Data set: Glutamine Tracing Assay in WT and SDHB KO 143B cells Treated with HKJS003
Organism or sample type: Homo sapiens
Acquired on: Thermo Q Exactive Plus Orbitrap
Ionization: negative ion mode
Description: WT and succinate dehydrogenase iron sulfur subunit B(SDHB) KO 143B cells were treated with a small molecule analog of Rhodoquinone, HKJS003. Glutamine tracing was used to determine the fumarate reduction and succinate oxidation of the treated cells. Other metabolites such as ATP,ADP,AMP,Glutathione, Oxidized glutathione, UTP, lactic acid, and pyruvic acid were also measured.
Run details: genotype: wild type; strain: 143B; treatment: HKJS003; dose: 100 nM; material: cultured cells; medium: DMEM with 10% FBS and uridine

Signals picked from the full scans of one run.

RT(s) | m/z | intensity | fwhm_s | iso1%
494 | 107.035 | 4.2e6 | 8 | -
494 | 94.979 | 3.6e6 | 7 | -
494 | 131.035 | 1.3e6 | 6 | -
494 | 91.029 | 9.5e5 | 13 | -
494 | 90.008 | 7.8e5 | 6 | -
494 | 218.067 | 7.3e5 | 11 | -
494 | 172.062 | 4.9e5 | 6 | -
495 | 223.083 | 1.0e6 | 11 | -
495 | 127.050 | 7.3e5 | 16 | -
495 | 125.006 | 6.0e5 | 13 | -
495 | 116.050 | 6.0e5 | 14 | -
497 | 124.006 | 7.5e7 | 14 | 2
497 | 134.061 | 1.5e7 | 14 | -
497 | 151.069 | 1.0e7 | 14 | -
497 | 151.075 | 2.8e6 | 16 | -
497 | 152.066 | 1.8e6 | 10 | -
497 | 152.065 | 1.8e6 | 8 | -
497 | 154.076 | 1.6e6 | 14 | -
497 | 79.956 | 1.4e6 | 7 | -
497 | 116.071 | 1.2e6 | 35 | -
497 | 271.004 | 9.5e5 | 16 | -
497 | 132.045 | 8.7e5 | 14 | -
497 | 133.058 | 6.2e5 | 14 | -
497 | 152.083 | 5.4e5 | 7 | -
498 | 662.103 | 3.0e6 | 13 | -
498 | 540.055 | 3.0e6 | 13 | -
498 | 107.078 | 1.1e6 | 16 | -
498 | 174.054 | 1.0e6 | 21 | -
498 | 249.022 | 9.1e5 | 10 | 1
498 | 152.133 | 5.1e5 | 4 | -
499 | 134.048 | 1.3e7 | 16 | -
499 | 106.040 | 7.4e6 | 6 | -
499 | 107.035 | 3.2e6 | 4 | -
499 | 128.034 | 2.7e6 | 8 | -
499 | 133.045 | 6.1e5 | 16 | -
500 | 541.057 | 5.5e5 | 12 | 21
501 | 299.070 | 8.8e5 | 18 | -
501 | 663.106 | 8.5e5 | 13 | 24
501 | 305.153 | 7.1e5 | 15 | -
502 | 152.079 | 9.5e5 | 10 | -
502 | 91.029 | 7.6e5 | 4 | -
502 | 231.062 | 1.7e6 | 13 | 11
504 | 327.135 | 1.6e6 | 20 | -
504 | 144.066 | 5.5e5 | 14 | -
505 | 193.073 | 2.3e7 | 13 | 2
505 | 188.056 | 1.7e7 | 13 | 8
505 | 194.070 | 1.3e7 | 13 | 3
505 | 106.040 | 9.3e6 | 7 | -
505 | 189.053 | 4.0e6 | 13 | 7
505 | 130.086 | 1.9e6 | 50 | -
505 | 191.066 | 1.2e6 | 11 | -
505 | 192.069 | 1.0e6 | 13 | -
505 | 192.063 | 7.3e5 | 11 | -
505 | 148.079 | 6.5e5 | 11 | -
505 | 233.069 | 5.3e5 | 13 | 25
506 | 128.034 | 2.6e6 | 11 | -
508 | 107.035 | 9.4e6 | 9 | 4
508 | 109.040 | 5.6e6 | 7 | 5
508 | 145.051 | 4.6e6 | 7 | 8
508 | 83.024 | 4.5e6 | 6 | -
508 | 132.056 | 4.4e6 | 9 | 7
508 | 133.051 | 2.5e6 | 11 | -
508 | 122.035 | 2.4e6 | 7 | -
508 | 131.035 | 2.4e6 | 9 | -
508 | 148.051 | 2.3e6 | 7 | -
508 | 91.029 | 2.2e6 | 6 | 5
508 | 92.024 | 2.1e6 | 6 | -
508 | 82.029 | 2.0e6 | 6 | -
508 | 136.051 | 1.9e6 | 6 | -
508 | 163.062 | 1.7e6 | 7 | -
508 | 121.051 | 1.7e6 | 4 | -
508 | 157.051 | 1.6e6 | 9 | -
508 | 118.040 | 1.5e6 | 9 | -
508 | 175.062 | 1.5e6 | 11 | -
508 | 107.024 | 1.5e6 | 6 | -
508 | 171.067 | 1.4e6 | 9 | -
508 | 120.056 | 1.4e6 | 9 | -
508 | 159.067 | 1.4e6 | 7 | -
508 | 130.040 | 1.3e6 | 9 | -
508 | 108.019 | 1.3e6 | 6 | -
508 | 124.051 | 1.2e6 | 7 | -
508 | 150.066 | 1.2e6 | 7 | -
508 | 107.043 | 1.2e6 | 7 | 12
508 | 105.045 | 1.2e6 | 9 | -
508 | 93.008 | 1.1e6 | 7 | -
508 | 186.078 | 1.0e6 | 9 | -
508 | 121.040 | 1.0e6 | 18 | -
508 | 82.040 | 1.0e6 | 6 | -
508 | 123.055 | 9.9e5 | 9 | -
508 | 162.066 | 9.6e5 | 9 | -
508 | 147.067 | 9.4e5 | 9 | -
508 | 99.019 | 9.2e5 | 6 | -
508 | 81.044 | 8.9e5 | 7 | -
508 | 110.035 | 8.9e5 | 7 | -
508 | 95.024 | 8.9e5 | 6 | -
508 | 90.008 | 8.7e5 | 9 | -
508 | 149.046 | 8.6e5 | 7 | -
508 | 177.077 | 8.0e5 | 6 | -
508 | 172.062 | 7.6e5 | 7 | -
508 | 94.003 | 7.5e5 | 6 | -
508 | 189.078 | 7.5e5 | 17 | -
508 | 125.035 | 7.4e5 | 7 | -
508 | 137.035 | 7.3e5 | 7 | -
508 | 161.045 | 7.2e5 | 44 | -
508 | 187.062 | 6.8e5 | 7 | -
508 | 86.023 | 6.8e5 | 10 | -
508 | 202.073 | 6.4e5 | 9 | -
508 | 133.040 | 5.9e5 | 11 | -
508 | 173.046 | 5.9e5 | 7 | -
508 | 198.078 | 5.8e5 | 9 | -
508 | 184.062 | 5.7e5 | 9 | -
508 | 152.046 | 5.7e5 | 6 | -
508 | 173.083 | 5.6e5 | 7 | -
508 | 160.051 | 5.6e5 | 9 | -
508 | 117.020 | 5.6e5 | 6 | -
508 | 138.066 | 5.5e5 | 9 | -
508 | 119.024 | 5.5e5 | 9 | -
508 | 146.035 | 5.5e5 | 7 | -
508 | 116.024 | 5.4e5 | 9 | -
508 | 115.014 | 5.2e5 | 6 | -
508 | 144.056 | 5.2e5 | 9 | -
508 | 164.046 | 5.1e5 | 7 | -
508 | 150.030 | 4.8e5 | 7 | -
508 | 146.071 | 4.8e5 | 16 | -
508 | 123.019 | 4.8e5 | 7 | -
508 | 138.030 | 4.7e5 | 7 | -
508 | 190.073 | 4.7e5 | 7 | -
508 | 74.023 | 4.6e5 | 16 | -
509 | 106.068 | 4.8e5 | 10 | -
511 | 261.073 | 8.7e5 | 10 | 10
512 | 263.080 | 4.6e5 | 10 | -
514 | 107.065 | 8.1e5 | 6 | -
515 | 333.076 | 4.8e5 | 17 | -
516 | 311.094 | 3.4e7 | 13 | -
516 | 306.077 | 2.5e7 | 13 | 7
516 | 312.090 | 2.0e7 | 13 | 2
516 | 307.074 | 5.6e6 | 13 | -
516 | 150.058 | 2.4e6 | 6 | -
516 | 132.056 | 2.4e6 | 23 | -
516 | 310.090 | 1.5e6 | 13 | -
516 | 309.087 | 1.4e6 | 13 | -
516 | 91.029 | 1.1e6 | 11 | -
516 | 121.051 | 8.3e5 | 23 | -
516 | 153.066 | 4.7e5 | 6 | -
518 | 107.065 | 4.4e6 | 6 | -
518 | 104.034 | 3.3e6 | 11 | -
518 | 130.050 | 6.2e5 | 7 | -
518 | 310.084 | 5.8e5 | 13 | -
518 | 277.106 | 5.0e5 | 13 | -
519 | 313.088 | 1.8e6 | 13 | 18
519 | 103.052 | 1.2e6 | 6 | -
519 | 308.073 | 1.0e6 | 13 | -
519 | 148.045 | 8.3e5 | 7 | -
519 | 314.086 | 8.2e5 | 13 | -
521 | 128.034 | 4.4e6 | 7 | -
521 | 151.056 | 2.8e6 | 6 | -
521 | 129.031 | 1.7e6 | 7 | -
522 | 102.055 | 2.4e6 | 8 | -
522 | 132.041 | 5.1e5 | 7 | -
524 | 151.062 | 1.2e8 | 13 | 0
524 | 152.059 | 7.6e7 | 11 | -
524 | 146.045 | 2.6e7 | 13 | 7
524 | 147.042 | 1.6e7 | 13 | -
524 | 107.065 | 7.6e6 | 8 | -
524 | 149.055 | 6.7e6 | 13 | -
524 | 74.023 | 3.0e6 | 14 | -
524 | 179.050 | 2.5e6 | 13 | -
524 | 149.049 | 1.4e6 | 8 | -
524 | 105.065 | 9.4e5 | 13 | -
524 | 132.048 | 6.9e5 | 11 | -
524 | 326.112 | 5.5e5 | 9 | -
524 | 154.063 | 5.0e5 | 8 | -
524 | 325.115 | 4.6e5 | 10 | -
525 | 174.040 | 2.1e7 | 13 | 8
525 | 133.051 | 1.5e7 | 13 | 1
525 | 134.048 | 1.2e7 | 16 | -
525 | 106.068 | 1.2e7 | 13 | -
525 | 175.037 | 6.0e6 | 13 | 7
525 | 214.048 | 5.2e6 | 10 | 5
525 | 177.050 | 5.1e6 | 13 | -
525 | 128.034 | 4.7e6 | 4 | 6
525 | 178.053 | 4.5e6 | 13 | -
525 | 150.052 | 4.1e6 | 13 | -
525 | 179.057 | 3.0e6 | 13 | -
525 | 178.047 | 3.0e6 | 13 | -
525 | 177.044 | 2.6e6 | 13 | -
525 | 103.052 | 1.5e6 | 8 | 6
525 | 180.060 | 1.4e6 | 13 | -
525 | 180.054 | 1.3e6 | 13 | -
525 | 78.958 | 9.5e5 | 6 | -
525 | 131.044 | 9.4e5 | 13 | -
525 | 114.019 | 5.9e5 | 18 | -
526 | 106.040 | 7.2e6 | 6 | -
526 | 130.050 | 1.2e6 | 10 | 9
526 | 122.035 | 9.2e5 | 6 | -
526 | 181.057 | 7.0e5 | 11 | -
528 | 88.039 | 1.2e6 | 16 | -
528 | 136.036 | 7.6e5 | 4 | -
528 | 334.129 | 5.3e5 | 8 | -
529 | 78.958 | 4.1e6 | 6 | -
